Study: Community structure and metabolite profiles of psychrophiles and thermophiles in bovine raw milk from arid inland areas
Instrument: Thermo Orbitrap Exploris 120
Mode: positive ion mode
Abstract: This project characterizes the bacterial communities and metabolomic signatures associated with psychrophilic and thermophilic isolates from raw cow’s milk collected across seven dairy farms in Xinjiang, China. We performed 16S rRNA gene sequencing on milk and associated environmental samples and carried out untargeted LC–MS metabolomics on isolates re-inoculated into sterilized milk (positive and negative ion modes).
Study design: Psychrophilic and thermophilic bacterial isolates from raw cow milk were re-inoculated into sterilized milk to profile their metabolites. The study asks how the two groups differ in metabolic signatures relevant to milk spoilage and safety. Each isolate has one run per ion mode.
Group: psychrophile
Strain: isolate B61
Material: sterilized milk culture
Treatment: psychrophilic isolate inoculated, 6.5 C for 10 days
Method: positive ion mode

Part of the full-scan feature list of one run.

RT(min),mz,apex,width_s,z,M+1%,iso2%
6.59,817.6521,6.9e4,3,-,-,-
6.59,244.1909,6.6e4,2,-,-,-
6.59,272.2951,5.9e4,2,-,-,-
6.59,295.2271,1.4e5,11,-,-,-
6.59,130.5334,8.8e4,8,-,-,-
6.60,193.1590,1.5e5,5,-,-,-
6.60,474.3265,1.5e5,4,-,-,-
6.60,197.1539,1.4e5,4,-,-,-
6.60,780.5540,8.6e4,2,-,-,-
6.60,808.5849,8.5e4,5,-,-,-
6.60,207.0179,7.2e4,2,-,-,-
6.61,262.1440,1.5e5,3,-,-,-
6.61,728.4037,8.8e4,4,-,-,-
6.61,277.1803,3.1e5,3,-,-,-
6.61,850.6237,1.3e5,6,-,-,-
6.61,257.2675,9.2e4,2,-,-,-
6.61,504.3240,7.6e4,2,-,-,-
6.61,749.6227,7.5e4,3,-,-,-
6.62,105.0337,1.4e5,4,-,-,-
6.62,350.2695,1.1e5,1,-,-,-
6.62,476.4107,1.0e5,15,-,-,-
6.62,528.4113,1.0e5,3,-,-,-
6.62,496.4215,9.8e4,15,-,-,-
6.62,214.2169,8.8e4,2,-,-,-
6.62,533.3627,8.7e4,2,-,-,-
6.62,572.4381,8.4e4,4,-,-,-
6.62,712.2352,1.8e5,9,-,-,-
6.62,768.5550,1.5e5,6,-,-,-
6.62,863.0211,1.0e5,1,-,-,-
6.62,182.1542,1.0e5,2,-,-,-
6.62,200.2012,9.6e4,3,-,-,-
6.62,468.3901,9.6e4,9,-,-,-
6.62,797.5831,9.2e4,3,-,-,-
6.62,445.3680,8.7e4,3,-,-,-
6.63,360.1812,1.3e5,4,-,-,-
6.63,369.3519,1.0e5,22,-,-,-
6.63,781.7634,1.0e5,3,-,-,-
6.63,720.5475,9.7e4,5,-,-,-
6.63,730.5385,9.4e4,3,-,-,-
6.63,322.3194,7.9e4,2,-,-,-
